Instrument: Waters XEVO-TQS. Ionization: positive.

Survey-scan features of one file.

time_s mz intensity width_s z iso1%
393 488.282 6.7e7 8 - -
393 446.922 6.6e7 10 - -
393 487.833 6.4e7 8 - -
393 488.474 6.3e7 6 - -
393 447.050 6.3e7 12 - -
393 487.769 6.1e7 8 - -
393 488.410 6.1e7 8 - -
393 488.538 5.4e7 8 - -
393 446.730 5.2e7 10 - -
393 488.602 5.0e7 6 - -
393 488.730 4.8e7 6 - -
393 487.705 4.7e7 8 - -
393 446.666 4.7e7 10 - -
393 488.794 3.3e7 8 - -
395 494.236 6.8e7 10 - -
397 244.143 4.5e7 16 - -
399 297.162 4.8e7 10 - -
399 296.906 4.6e7 10 - -
399 297.034 4.2e7 10 - -
399 296.713 3.8e7 10 - -
399 278.529 2.1e7 33 - -
401 656.914 1.3e8 20 - -
401 655.122 1.3e8 20 - -
401 656.530 1.3e8 18 - -
401 656.658 1.3e8 20 - -
401 521.638 1.3e8 10 - -
401 654.610 1.3e8 18 - -
401 655.186 1.3e8 20 - -
401 521.702 1.3e8 10 - -
401 654.545 1.3e8 20 - -
401 657.170 1.3e8 20 - -
401 569.078 1.3e8 8 - -
401 655.250 1.3e8 18 - -
401 362.856 1.3e8 22 - -
401 656.466 1.3e8 20 - -
401 657.234 1.3e8 18 - -
401 657.298 1.3e8 18 - -
401 567.733 1.3e8 8 - -
401 569.142 1.3e8 8 - -
401 569.270 1.2e8 8 - -
401 569.206 1.2e8 8 - -
401 654.481 1.2e8 18 - -
401 362.471 1.2e8 22 - -
401 655.378 1.2e8 18 - -
401 655.314 1.2e8 18 - -
401 521.766 1.2e8 10 - -
401 569.398 1.1e8 8 - -
401 569.334 1.1e8 8 - -
401 657.362 1.1e8 18 - -
401 655.442 1.1e8 18 - -
401 657.426 1.0e8 18 - -
401 521.830 1.0e8 10 - -
401 569.462 1.0e8 8 - -
401 656.402 1.0e8 18 - -
401 655.570 1.0e8 16 - -
401 655.506 1.0e8 18 - -
401 569.526 9.9e7 8 - -
401 655.634 9.6e7 16 - -
401 657.554 9.2e7 18 - -
401 657.490 9.2e7 18 - -
401 521.894 8.9e7 10 - -
401 569.590 8.9e7 8 - -
401 519.653 8.6e7 8 - -
401 654.418 8.6e7 20 - -
401 657.618 8.6e7 18 - -
401 569.654 8.5e7 8 - -
401 655.762 8.1e7 18 - -
401 655.698 8.1e7 18 - -
401 521.958 8.0e7 10 - -
401 657.682 8.0e7 18 - -
401 656.338 8.0e7 18 - -
401 363.368 7.4e7 20 - -
401 569.718 7.2e7 8 - -
401 655.826 7.1e7 18 - -
401 363.432 6.8e7 18 - -
401 657.747 6.8e7 18 - -
401 655.890 6.6e7 18 - -
401 655.954 6.4e7 22 - -
401 569.782 6.3e7 10 - -
401 656.018 6.2e7 18 - -
401 656.146 6.1e7 20 - -
401 656.082 6.0e7 20 - -
401 657.811 5.8e7 18 - -
401 658.579 5.8e7 18 - -
401 656.210 5.7e7 20 - -
401 656.274 5.7e7 20 - -
401 569.846 5.7e7 10 - -
401 658.707 5.4e7 18 - -
401 657.874 5.3e7 18 - -
401 658.899 5.3e7 18 - -
401 363.496 5.2e7 18 - -
401 658.643 5.2e7 18 - -
401 657.939 5.1e7 18 - -
401 658.835 5.0e7 18 - -
401 658.003 4.9e7 18 - -
401 569.910 4.9e7 12 - -
401 658.963 4.7e7 16 - -
401 654.353 4.6e7 20 - -
401 569.974 4.5e7 12 - -
401 658.451 4.4e7 18 - -
